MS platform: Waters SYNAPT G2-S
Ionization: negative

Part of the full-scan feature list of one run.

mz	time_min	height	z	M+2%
226.801	10.73	3.2e2	-	-
600.380	10.73	2.8e2	-	-
561.493	10.73	2.4e2	-	-
224.130	10.73	2.0e2	-	-
788.988	10.79	3.8e2	-	-
554.263	10.79	3.3e2	-	-
684.433	10.79	2.8e2	-	-
253.077	10.79	2.4e2	-	-
176.960	10.79	2.3e2	-	-
227.165	10.79	2.3e2	-	-
481.304	10.79	2.2e2	-	-
784.635	10.79	2.2e2	-	-
224.056	10.79	2.1e2	-	-
305.177	10.79	1.6e2	-	-
270.209	10.84	4.6e2	-	-
668.521	10.84	4.2e2	-	-
395.246	10.84	4.2e2	-	-
181.052	10.84	3.9e2	-	-
335.192	10.84	3.3e2	-	-
129.976	10.84	2.4e2	-	-
391.253	10.84	2.3e2	-	-
235.063	10.84	2.3e2	-	-
209.083	10.84	2.2e2	-	-
188.035	10.84	2.1e2	-	-
517.392	10.89	4.1e2	-	-
313.177	10.89	3.4e2	-	-
311.223	10.89	3.3e2	-	-
171.103	10.89	2.5e2	-	-
173.030	10.89	2.3e2	-	-
281.106	10.89	2.3e2	-	-
156.895	10.89	2.1e2	-	-
1175.787	10.89	2.1e2	-	-
498.307	10.89	1.8e2	-	-
351.146	10.89	1.7e2	-	-
817.510	10.89	1.7e2	-	-
571.350	10.94	2.9e2	-	-
278.141	10.94	2.8e2	-	-
561.489	10.94	2.8e2	-	-
267.126	10.94	2.7e2	-	-
641.429	10.94	2.7e2	-	-
213.114	10.94	2.1e2	-	-
395.318	10.94	1.9e2	-	-
655.423	10.94	1.8e2	-	-
422.230	10.94	1.7e2	-	-
491.343	10.99	4.4e2	-	-
466.309	10.99	3.9e2	-	-
380.273	10.99	3.2e2	-	-
167.107	10.99	3.1e2	-	-
325.166	10.99	2.9e2	-	-
761.580	10.99	2.4e2	-	-
726.393	10.99	2.2e2	-	-
327.220	10.99	2.1e2	-	-
621.019	10.99	1.8e2	-	-
118.965	11.04	2.8e2	-	-
286.145	11.04	2.3e2	-	-
333.263	11.04	2.2e2	-	-
251.059	11.04	1.8e2	-	-
178.949	11.09	4.0e2	-	-
966.675	11.09	3.4e2	-	-
379.160	11.09	3.3e2	-	-
214.051	11.09	2.7e2	-	-
559.437	11.09	2.6e2	-	-
209.095	11.09	2.5e2	-	-
544.319	11.09	2.1e2	-	-
287.150	11.09	2.1e2	-	-
298.130	11.09	1.7e2	-	-
337.185	11.17	3.5e2	-	-
134.047	11.17	2.1e2	-	-
380.159	11.17	1.7e2	-	-
225.078	11.17	1.7e2	-	-
253.081	11.22	2.6e2	-	-
171.066	11.22	2.4e2	-	-
653.465	11.22	2.3e2	-	-
805.627	11.22	2.3e2	-	-
207.104	11.22	1.8e2	-	-
199.098	11.27	2.6e2	-	-
228.161	11.27	2.4e2	-	-
237.110	11.27	2.2e2	-	-
640.454	11.27	1.8e2	-	-
467.284	11.27	1.6e2	-	-
381.375	11.32	4.7e2	-	-
385.197	11.32	4.6e2	-	-
331.121	11.32	3.3e2	-	-
327.257	11.32	2.2e2	-	-
190.012	11.32	2.0e2	-	-
521.496	11.32	1.8e2	-	-
387.288	11.37	3.2e2	-	-
187.134	11.37	2.5e2	-	-
950.682	11.42	4.5e2	-	-
269.139	11.42	3.5e2	-	-
410.166	11.42	3.0e2	-	-
322.214	11.42	2.6e2	-	-
354.205	11.42	2.3e2	-	-
612.322	11.42	2.1e2	-	-
244.986	11.42	1.9e2	-	-
222.040	11.42	1.8e2	-	-
788.982	11.47	4.8e2	-	-
169.087	11.47	3.8e2	-	-
354.151	11.47	3.6e2	-	-
202.030	11.47	2.8e2	-	-
485.350	11.47	2.7e2	-	-
291.080	11.47	2.4e2	-	-
295.184	11.47	2.4e2	-	-
323.163	11.47	2.4e2	-	-
211.134	11.47	2.2e2	-	-
161.893	11.47	2.1e2	-	-
298.246	11.47	2.1e2	-	-
954.129	11.47	2.0e2	-	-
124.040	11.47	2.0e2	-	-
695.322	11.47	1.7e2	-	-
557.337	11.47	1.6e2	-	-
282.252	11.52	4.0e2	-	-
295.177	11.52	2.6e2	-	-
238.073	11.52	2.4e2	-	-
393.232	11.52	2.4e2	-	-
395.319	11.52	1.9e2	-	-
263.131	11.52	1.9e2	-	-
565.325	11.52	1.8e2	-	-
114.989	11.57	3.2e2	-	-
397.163	11.57	3.0e2	-	-
323.124	11.57	2.9e2	-	-
157.012	11.57	2.8e2	-	-
367.359	11.57	2.7e2	-	-
223.984	11.57	2.6e2	-	-
351.253	11.57	2.4e2	-	-
227.166	11.57	2.1e2	-	-
835.486	11.57	1.4e2	-	-
967.674	11.65	4.0e2	-	-
1064.664	11.65	3.1e2	-	-
162.019	11.65	2.4e2	-	-
185.082	11.65	2.3e2	-	-
595.544	11.65	2.2e2	-	-
243.196	11.65	2.1e2	-	-
772.489	11.70	3.2e2	-	-
669.461	11.70	3.1e2	-	-
349.241	11.70	2.6e2	-	-
196.063	11.70	2.4e2	-	-
171.983	11.70	2.1e2	-	-
563.506	11.70	2.0e2	-	-
693.535	11.75	3.7e2	-	-
683.428	11.75	2.8e2	-	-
655.442	11.75	2.8e2	-	-
235.926	11.75	2.2e2	-	-
429.155	11.75	1.9e2	-	-
439.381	11.75	1.7e2	-	-
544.314	11.80	4.1e2	-	-
251.131	11.80	2.8e2	-	-
338.210	11.80	2.7e2	-	-
443.303	11.80	2.4e2	-	-
173.031	11.80	2.3e2	-	-
505.357	11.80	2.2e2	-	-
267.234	11.80	2.0e2	-	-
516.334	11.80	1.9e2	-	-
128.035	11.85	2.7e2	-	-
482.432	11.85	2.4e2	-	-
93.034	11.85	2.3e2	-	-
209.094	11.85	2.2e2	-	-
251.166	11.85	2.1e2	-	-
585.367	11.85	2.0e2	-	-
648.372	11.85	2.0e2	-	-
453.397	11.85	1.8e2	-	-
218.982	11.90	2.7e2	-	-
267.197	11.90	2.4e2	-	-
384.936	11.90	2.3e2	-	-
249.978	11.90	2.3e2	-	-
184.026	11.90	2.0e2	-	-
325.146	11.90	2.0e2	-	-
253.084	11.90	1.8e2	-	-
367.286	11.90	1.7e2	-	-
210.041	11.95	2.9e2	-	-
378.919	11.95	2.2e2	-	-
243.179	12.00	2.4e2	-	-
731.444	12.00	2.3e2	-	-
129.975	12.00	2.2e2	-	-
209.154	12.00	2.2e2	-	-
295.156	12.00	2.2e2	-	-
223.118	12.00	1.6e2	-	-
773.492	12.05	3.0e2	-	-
223.985	12.05	2.6e2	-	-
411.349	12.05	2.5e2	-	-
181.052	12.05	2.1e2	-	-
285.172	12.05	1.7e2	-	-
145.086	12.05	1.7e2	-	-
586.364	12.05	1.6e2	-	-
100.926	12.13	3.4e2	-	-
215.129	12.13	2.6e2	-	-
409.195	12.13	2.4e2	-	-
166.034	12.13	2.4e2	-	-
209.081	12.13	2.3e2	-	-
297.171	12.13	2.1e2	-	-
488.307	12.13	2.1e2	-	-
572.348	12.13	1.7e2	-	-
351.185	12.18	3.7e2	-	-
367.361	12.18	2.6e2	-	-
170.946	12.18	2.4e2	-	-
118.966	12.18	2.4e2	-	-
805.626	12.18	2.4e2	-	-
68.995	12.18	2.2e2	-	-
306.920	12.18	2.1e2	-	-
339.170	12.18	1.9e2	-	-
